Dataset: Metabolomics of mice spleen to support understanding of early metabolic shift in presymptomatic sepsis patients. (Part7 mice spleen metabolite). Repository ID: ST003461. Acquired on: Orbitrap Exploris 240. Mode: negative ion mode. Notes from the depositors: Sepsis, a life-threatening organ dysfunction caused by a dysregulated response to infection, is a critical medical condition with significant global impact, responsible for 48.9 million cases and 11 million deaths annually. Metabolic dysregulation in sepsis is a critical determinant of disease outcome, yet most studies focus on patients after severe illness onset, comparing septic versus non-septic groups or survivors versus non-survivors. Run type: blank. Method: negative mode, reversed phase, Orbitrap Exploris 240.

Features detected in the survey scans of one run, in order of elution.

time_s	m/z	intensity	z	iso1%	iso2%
736	131.944	5.2e4	-	-	-
736	284.878	4.8e4	-	-	-
736	259.872	4.8e4	-	-	-
736	346.864	4.7e4	-	-	-
736	507.876	4.4e4	-	-	-
736	86.947	4.1e4	-	-	-
736	197.924	4.1e4	-	-	-
736	305.870	4.0e4	-	-	-
736	203.074	3.8e4	-	-	-
736	186.853	3.8e4	-	-	-
736	178.961	3.7e4	-	-	-
736	327.906	3.7e4	-	-	-
736	397.138	3.5e4	-	-	-
736	251.915	3.3e4	-	-	-
736	129.933	2.9e4	-	-	-
736	159.947	2.9e4	-	-	-
737	365.884	4.3e4	-	-	-
737	260.902	3.6e4	-	-	-
737	766.695	3.1e4	-	-	-
737	166.994	3.1e4	-	-	-
737	481.792	3.0e4	-	-	-
738	451.808	4.5e4	-	-	-
738	146.884	3.4e4	-	-	-
738	128.871	3.3e4	-	-	-
738	340.203	3.1e4	-	-	-
738	209.928	2.6e4	-	-	-
738	488.780	2.5e4	-	-	-
738	102.934	8.2e4	-	-	-
738	104.929	6.5e4	-	-	-
738	327.831	4.8e4	-	-	-
738	292.883	4.1e4	-	-	-
738	147.935	2.7e4	-	-	-
738	134.988	2.7e4	-	-	-
739	654.720	4.4e4	-	-	-
739	553.877	3.2e4	-	-	-
740	274.960	3.8e4	-	-	-
740	541.824	3.8e4	-	-	-
740	141.936	3.3e4	-	-	-
740	195.855	3.2e4	-	-	-
740	394.818	2.9e4	-	-	-
740	130.984	2.9e4	-	-	-
740	305.910	2.8e4	-	-	-
740	526.810	2.8e4	-	-	-
740	266.897	2.7e4	-	-	-
740	257.906	2.6e4	-	-	-
740	156.895	3.3e4	-	-	-
740	262.858	3.0e4	-	-	-
740	147.942	2.9e4	-	-	-
740	493.855	2.4e4	-	-	-
741	100.953	3.7e4	-	-	-
741	306.924	3.0e4	-	-	-
741	790.695	3.0e4	-	-	-
741	318.890	2.3e4	-	-	-
742	403.849	3.6e4	-	-	-
742	672.780	3.5e4	-	-	-
742	318.798	3.4e4	-	-	-
742	660.710	3.3e4	-	-	-
742	330.899	3.1e4	-	-	-
742	532.810	2.8e4	-	-	-
742	342.854	5.0e4	-	-	-
742	417.849	3.9e4	-	-	-
742	257.920	3.9e4	-	-	-
742	159.887	3.9e4	-	-	-
742	178.904	3.4e4	-	-	-
742	238.858	3.0e4	-	-	-
742	154.974	2.7e4	-	-	-
743	263.866	3.5e4	-	-	-
743	214.880	3.5e4	-	-	-
743	208.977	3.3e4	-	-	-
743	624.707	3.2e4	-	-	-
743	678.796	2.9e4	-	-	-
743	405.849	2.7e4	-	-	-
744	233.890	3.6e4	-	-	-
744	142.929	3.3e4	-	-	-
744	324.908	3.2e4	-	-	-
744	320.834	2.5e4	-	-	-
744	294.880	4.1e4	-	-	-
744	544.819	3.3e4	-	-	-
745	248.922	4.1e4	-	-	-
745	657.717	3.6e4	-	-	-
745	203.074	3.2e4	-	-	-
745	398.887	3.1e4	-	-	-
745	275.880	2.3e4	-	-	-
746	212.921	5.7e4	-	-	-
746	464.164	4.0e4	-	-	-
746	766.694	3.3e4	-	-	-
746	143.914	3.2e4	-	-	-
746	748.724	3.1e4	-	-	-
746	450.842	2.9e4	-	-	-
746	483.791	2.8e4	-	-	-
746	388.890	2.4e4	-	-	-
746	482.810	2.4e4	-	-	-
746	209.919	4.6e4	-	-	-
746	259.872	4.4e4	-	-	-
746	204.974	3.7e4	-	-	-
746	527.808	3.6e4	-	-	-
746	199.851	3.4e4	-	-	-
746	222.841	3.0e4	-	-	-
746	228.897	2.8e4	-	-	-
746	588.820	2.7e4	-	-	-
746	189.940	2.7e4	-	-	-
746	397.139	2.4e4	-	-	-
747	188.888	4.0e4	-	-	-
747	141.936	3.6e4	-	-	-
748	454.135	3.8e4	-	-	-
748	455.786	2.6e4	-	-	-
748	102.934	7.0e4	-	-	-
748	380.922	5.1e4	-	-	-
748	192.890	3.2e4	-	-	-
748	130.984	2.7e4	-	-	-
749	289.895	6.2e4	-	-	-
749	328.890	3.5e4	-	-	-
749	102.957	3.3e4	-	-	-
750	778.711	4.3e4	-	-	-
750	321.872	4.0e4	-	-	-
750	403.850	2.3e4	-	-	-
750	385.163	3.6e4	-	-	-
750	236.879	3.6e4	-	-	-
750	208.923	2.7e4	-	-	-
751	259.872	4.7e4	-	-	-
751	182.902	4.3e4	-	-	-
751	86.947	4.1e4	-	-	-
751	404.954	2.4e4	-	-	-
752	206.855	4.1e4	-	-	-
752	238.858	3.6e4	-	-	-
752	325.906	3.5e4	-	-	-
752	582.881	3.1e4	-	-	-
752	218.868	3.0e4	-	-	-
752	481.793	2.9e4	-	-	-
752	201.867	4.6e4	-	-	-
752	541.824	3.6e4	-	-	-
752	579.814	3.2e4	-	-	-
753	219.951	9.1e4	-	-	-
753	304.915	4.9e4	-	-	-
753	173.876	3.6e4	-	-	-
753	186.934	3.3e4	-	-	-
753	333.865	3.0e4	-	-	-
753	147.935	2.7e4	-	-	-
754	166.994	4.7e4	-	-	-
754	672.780	3.8e4	-	-	-
754	744.785	3.5e4	-	-	-
754	617.768	3.4e4	-	-	-
754	348.839	2.8e4	-	-	-
754	209.928	2.7e4	-	-	-
754	414.851	4.1e4	-	-	-
754	288.936	4.1e4	-	-	-
754	251.915	3.6e4	-	-	-
754	320.834	3.0e4	-	-	-
754	860.679	2.5e4	-	-	-
755	330.899	3.0e4	-	-	-
755	306.907	2.9e4	-	-	-
755	606.787	2.7e4	-	-	-
756	263.866	4.3e4	-	-	-
756	219.950	1.0e5	-	-	-
756	260.902	3.6e4	-	-	-
756	191.946	2.9e4	-	-	-
756	222.841	2.9e4	-	-	-
756	344.864	2.7e4	-	-	-
756	250.900	2.5e4	-	-	-
756	444.879	2.4e4	-	-	-
757	437.814	3.9e4	-	-	-
757	630.764	3.6e4	-	-	-
757	517.779	3.5e4	-	-	-
757	324.908	3.1e4	-	-	-
757	178.949	2.6e4	-	-	-
758	766.694	3.9e4	-	-	-
758	202.929	3.4e4	-	-	-
758	274.960	3.3e4	-	-	-
758	597.790	3.1e4	-	-	-
758	199.894	2.7e4	-	-	-
758	579.811	2.7e4	-	-	-
758	129.933	2.5e4	-	-	-
758	308.864	5.3e4	-	-	-
758	306.925	3.3e4	-	-	-
758	482.811	2.4e4	-	-	-
758	418.846	2.3e4	-	-	-
759	278.890	5.2e4	-	-	-
759	550.800	3.5e4	-	-	-
759	539.825	3.5e4	-	-	-
759	146.884	3.2e4	-	-	-
759	527.808	3.1e4	-	-	-
759	237.959	2.7e4	-	-	-
759	178.961	2.6e4	-	-	-
759	598.854	4.5e4	-	-	-
759	187.889	4.2e4	-	-	-
759	199.887	3.6e4	-	-	-
759	616.767	2.8e4	-	-	-
760	165.895	3.7e4	-	-	-
760	275.879	2.8e4	-	-	-
761	102.934	7.3e4	-	-	-
761	147.942	4.0e4	-	-	-
761	172.894	4.7e4	-	-	-
761	130.984	3.5e4	-	-	-
761	426.103	2.9e4	-	-	-
761	199.851	2.8e4	-	-	-
762	611.717	4.7e4	-	-	-
762	155.897	3.9e4	-	-	-
762	582.881	3.5e4	-	-	-
762	556.720	3.5e4	-	-	-
762	187.873	3.0e4	-	-	-
